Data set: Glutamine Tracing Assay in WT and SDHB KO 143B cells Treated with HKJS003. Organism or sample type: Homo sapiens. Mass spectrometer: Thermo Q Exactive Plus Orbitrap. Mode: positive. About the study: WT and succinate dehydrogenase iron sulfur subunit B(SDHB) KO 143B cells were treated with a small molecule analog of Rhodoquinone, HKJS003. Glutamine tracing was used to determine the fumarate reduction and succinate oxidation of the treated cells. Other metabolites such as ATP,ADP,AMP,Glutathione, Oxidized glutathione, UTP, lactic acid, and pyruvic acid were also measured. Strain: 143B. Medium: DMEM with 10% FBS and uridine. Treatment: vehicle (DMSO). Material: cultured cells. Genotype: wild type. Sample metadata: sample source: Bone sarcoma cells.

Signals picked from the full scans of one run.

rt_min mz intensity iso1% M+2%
8.99 106.053 8.7e4 - -
8.99 120.102 8.5e4 - -
8.99 125.096 6.3e4 - -
8.99 87.100 6.0e4 - -
9.01 228.037 1.0e5 - -
9.01 246.079 8.4e4 - -
9.01 134.097 5.6e4 - -
9.04 417.092 1.2e5 - -
9.04 114.055 9.2e4 - -
9.04 152.082 8.2e4 - -
9.04 184.111 7.8e4 - -
9.06 263.050 1.5e5 - -
9.06 264.055 7.3e4 - -
9.06 280.163 6.4e4 - -
9.09 791.155 3.4e5 75 25
9.09 340.028 1.6e5 - -
9.09 107.061 7.5e4 - -
9.09 124.044 6.1e4 - -
9.11 234.025 1.5e5 - -
9.11 813.136 1.2e5 71 -
9.11 290.021 1.1e5 - -
9.11 185.184 6.3e4 - -
9.11 208.133 6.1e4 - -
9.11 126.077 6.1e4 - -
9.11 182.118 5.5e4 - -
9.13 625.116 4.1e5 58 -
9.13 132.077 2.9e5 - -
9.13 289.144 1.6e5 - -
9.13 216.015 1.6e5 - -
9.13 251.127 1.2e5 - -
9.13 423.079 1.1e5 - -
9.13 588.076 9.3e4 - -
9.13 387.153 8.4e4 - -
9.13 222.116 7.6e4 - -
9.13 214.099 7.5e4 - -
9.13 152.118 7.1e4 - -
9.13 145.097 7.1e4 - -
9.13 166.098 6.7e4 - -
9.13 191.129 6.1e4 - -
9.13 241.155 6.0e4 - -
9.13 169.097 4.9e4 - -
9.16 97.029 2.0e5 - -
9.16 819.125 1.2e5 80 -
9.16 250.130 1.1e5 - -
9.16 616.046 1.1e5 - -
9.16 127.052 9.7e4 - -
9.16 112.051 8.6e4 - -
9.16 97.041 7.7e4 - -
9.16 99.058 7.1e4 - -
9.16 109.065 6.6e4 - -
9.16 377.229 6.2e4 - -
9.18 145.063 3.9e5 - -
9.18 169.063 2.4e5 - -
9.18 97.042 1.7e5 - -
9.18 98.061 1.6e5 - -
9.18 407.166 1.1e5 - -
9.18 426.991 9.9e4 - -
9.18 127.039 9.8e4 - -
9.18 450.068 8.9e4 - -
9.18 109.029 8.1e4 - -
9.18 256.144 7.1e4 - -
9.18 180.045 6.9e4 - -
9.18 127.123 6.0e4 - -
9.18 108.045 5.9e4 - -
9.18 394.353 5.8e4 - -
9.18 121.088 5.8e4 - -
9.18 82.014 5.7e4 - -
9.18 103.132 4.4e4 - -
9.20 245.113 3.4e5 - -
9.20 126.055 3.4e5 - -
9.20 325.056 1.3e5 - -
9.20 809.011 1.0e5 - -
9.20 646.043 7.5e4 - -
9.20 183.113 6.3e4 - -
9.23 152.071 8.2e4 - -
9.23 113.048 7.6e4 - -
9.23 757.089 7.2e4 - -
9.23 324.059 6.4e4 - -
9.23 213.094 5.3e4 - -
9.23 140.143 4.9e4 - -
9.23 122.060 4.8e4 - -
9.25 260.053 2.1e5 - -
9.25 616.152 1.1e5 - -
9.25 560.471 6.2e4 - -
9.25 251.185 6.1e4 - -
9.25 180.139 5.4e4 - -
9.28 652.053 1.2e5 - -
9.28 119.086 9.1e4 - -
9.28 159.100 6.3e4 - -
9.28 399.250 6.3e4 - -
9.28 191.066 6.3e4 - -
9.28 116.053 4.8e4 - -
9.30 214.969 8.9e4 - -
9.30 155.107 7.6e4 - -
9.30 75.058 7.2e4 - -
9.30 283.130 5.3e4 - -
9.30 125.096 5.2e4 - -
9.30 276.119 5.2e4 - -
9.30 183.138 5.2e4 - -
9.30 186.185 4.8e4 - -
9.30 166.046 4.5e4 - -
9.30 74.118 4.3e4 - -
9.32 288.147 1.4e5 - -
9.32 171.157 4.3e4 - -
9.32 339.265 4.2e4 - -
9.35 231.098 2.2e5 - -
9.35 262.103 7.3e4 - -
9.35 185.984 4.1e4 - -
9.37 399.145 4.2e5 12 -
9.37 275.171 1.8e5 - -
9.37 172.112 7.0e4 - -
9.37 93.045 6.2e4 - -
9.37 107.071 5.9e4 - -
9.37 145.142 5.7e4 - -
9.37 215.158 4.5e4 - -
9.37 153.033 4.0e4 - -
9.40 156.991 3.1e5 - -
9.40 280.150 2.4e5 31 -
9.40 241.031 2.4e5 - -
9.40 304.138 2.4e5 - -
9.40 330.073 1.9e5 - -
9.40 146.165 1.6e5 - -
9.40 284.172 1.6e5 - -
9.40 196.010 1.4e5 - -
9.40 312.178 1.3e5 - -
9.40 259.129 1.3e5 - -
9.40 222.029 1.2e5 - -
9.40 315.095 9.4e4 - -
9.40 228.037 8.7e4 - -
9.40 284.033 6.6e4 - -
9.40 129.139 6.5e4 - -
9.40 192.062 6.4e4 - -
9.40 190.993 5.9e4 - -
9.40 258.207 5.6e4 - -
9.40 117.066 3.5e4 - -
9.42 234.077 4.0e5 - -
9.42 204.135 3.3e5 - -
9.42 250.051 2.1e5 - -
9.42 130.154 1.5e5 - -
9.42 283.153 1.3e5 - -
9.42 321.103 1.1e5 - -
9.42 314.269 9.1e4 - -
9.42 176.069 8.9e4 - -
9.42 225.173 8.3e4 - -
9.42 305.981 7.2e4 - -
9.42 198.017 6.2e4 - -
9.42 278.136 5.5e4 - -
9.42 106.087 4.2e4 - -
9.44 128.954 1.6e5 - -
9.44 141.113 9.8e4 - -
9.44 335.090 9.7e4 - -
9.44 310.189 6.6e4 - -
9.47 289.162 1.7e5 - -
9.47 303.178 1.4e5 - -
9.47 158.986 1.3e5 - -
9.47 274.990 9.6e4 - -
9.47 261.156 9.2e4 - -
9.47 336.087 7.8e4 - -
9.47 268.104 6.8e4 - -
9.47 178.059 6.1e4 - -
9.47 225.185 5.1e4 - -
9.47 178.086 4.5e4 - -
9.49 105.045 1.0e5 - -
9.49 253.008 9.8e4 - -
9.49 140.986 8.2e4 - -
9.49 124.044 6.0e4 - -
9.49 140.144 5.0e4 - -
9.52 183.975 7.0e4 - -
9.52 236.165 5.4e4 - -
9.52 182.154 5.2e4 - -
9.52 193.123 4.9e4 - -
9.54 394.353 5.2e4 - -
9.54 165.139 4.8e4 - -
9.54 194.154 4.5e4 - -
9.54 272.222 4.1e4 - -
9.56 263.124 1.7e5 - -
9.56 300.984 9.7e4 - -
9.56 278.910 7.5e4 - -
9.56 209.059 7.0e4 - -
9.56 118.082 5.6e4 - -
9.56 267.039 5.2e4 - -
9.56 482.406 5.0e4 - -
9.56 163.076 4.8e4 - -
9.59 357.056 1.2e5 - -
9.59 91.030 9.6e4 - -
9.59 708.512 9.3e4 - -
9.59 251.201 5.8e4 - -
9.59 125.000 5.3e4 - -
9.59 268.140 4.9e4 - -
9.59 138.066 4.9e4 - -
9.59 196.170 4.7e4 - -
9.59 200.201 4.6e4 - -
9.61 283.019 1.5e5 - -
9.61 130.154 1.3e5 - -
9.61 380.132 1.0e5 - -
9.61 256.928 7.1e4 - -
9.61 192.102 5.9e4 - -
9.61 169.097 5.3e4 - -
9.64 321.018 2.1e5 - -
9.64 336.894 1.9e5 - -
